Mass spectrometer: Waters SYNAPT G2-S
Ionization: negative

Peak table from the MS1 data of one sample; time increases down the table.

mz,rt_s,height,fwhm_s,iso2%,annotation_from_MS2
874.1133,362,1.4e3,16,-,
964.0832,362,8.4e2,10,-,
394.1605,362,1.5e3,11,-,
415.1794,364,1.1e3,4,-,
785.1481,364,8.5e3,20,-,
391.5698,365,9.1e2,14,-,
860.0484,365,8.3e2,2,-,
828.1092,365,2.1e3,18,-,
290.0129,365,1.1e3,7,-,
278.1058,365,8.8e2,3,-,
255.0882,366,1.4e3,11,-,
222.0261,366,1.3e3,7,-,
443.1246,366,8.5e2,4,-,
150.9155,367,1.0e3,55,-,
528.2589,371,1.6e3,4,-,
1057.5223,371,1.4e3,3,19,
506.2445,372,9.5e2,2,-,
651.3045,372,8.8e2,3,-,
477.0774,375,2.1e3,8,-,
573.2875,375,9.6e2,3,-,
455.0956,375,1.9e4,8,-,
166.9105,376,8.4e2,15,-,
437.0852,376,1.1e4,4,6,
459.0668,376,1.5e3,4,-,
527.0543,377,1.0e3,4,-,
505.0725,377,1.0e3,6,-,
211.0178,377,1.0e3,9,-,
313.0852,377,2.3e3,5,-,
558.3058,380,4.6e3,4,12,
766.3701,380,1.5e3,3,-,
283.0829,385,1.4e3,22,-,
669.3659,385,7.8e2,3,-,
807.1306,385,9.1e2,4,-,
900.4359,386,9.2e2,3,-,
495.6002,386,1.1e3,12,-,
900.4369,388,9.1e2,3,-,
506.0905,389,1.1e3,6,-,
744.4039,390,4.6e3,5,-,
743.4015,391,1.2e4,5,-,
765.3843,391,1.7e3,4,-,
192.0661,391,1.5e3,7,-,
745.4068,391,9.6e2,5,-,
260.0534,392,1.4e3,8,-,
273.0613,393,7.9e2,18,-,
495.0993,393,2.8e3,41,-,
431.2315,394,2.0e3,4,-,
495.2071,395,1.0e3,9,-,
298.0938,395,1.5e3,2,-,
158.0823,400,8.4e2,8,-,
685.4225,401,2.7e3,3,-,
243.1712,402,1.1e3,4,-,
177.0494,402,1.1e3,5,-,
572.3031,402,8.5e2,3,-,
319.1387,404,3.2e3,4,-,
387.1264,404,9.3e2,4,-,
644.2643,404,1.8e3,3,-,
404.1912,404,8.8e2,6,-,
394.1604,406,6.2e3,4,-,
459.2367,406,1.1e3,4,-,
350.1349,406,8.1e2,3,-,
512.1121,407,2.0e3,3,-,
580.0982,407,8.0e2,5,-,
490.1303,407,4.2e3,4,20,
451.2653,408,1.4e3,4,-,
811.3918,409,1.3e3,4,-,
743.4021,410,3.9e4,5,9,
765.3831,410,4.8e3,3,11,
833.3705,410,2.0e3,5,-,
202.1083,410,2.6e3,16,-,
213.9636,410,2.0e3,8,-,
811.3865,410,1.4e3,2,-,
655.4114,410,1.3e3,5,-,
270.0953,410,9.7e2,11,-,
375.1294,413,1.1e4,5,-,C17H19N4O6-
255.0882,414,1.2e4,5,-,
377.1445,414,1.5e3,5,-,
172.0981,414,1.0e3,6,-,
411.1054,414,7.9e2,4,-,
517.1955,417,1.3e3,3,-,
280.0833,418,1.0e3,2,-,
358.0533,418,8.5e2,4,-,
295.1289,418,8.1e2,3,-,
571.3175,419,9.5e2,3,-,
395.2055,420,1.5e3,3,-,
874.1147,420,8.3e2,22,-,
806.1273,421,4.4e3,43,-,
900.4380,422,2.5e3,3,21,
301.1396,422,9.9e2,5,-,
403.0759,423,8.4e2,4,-,
615.3447,424,3.8e3,4,-,
431.1907,424,1.1e3,4,-,
828.1086,425,1.1e3,21,-,
784.1457,425,1.4e4,41,10,
807.1304,425,1.7e3,23,-,
517.1943,425,1.1e3,4,-,
614.3483,426,9.3e2,3,-,
301.1394,428,2.7e3,4,-,
323.1218,428,1.1e3,4,-,
168.9890,428,8.2e2,5,-,
672.3905,431,3.4e3,5,9,
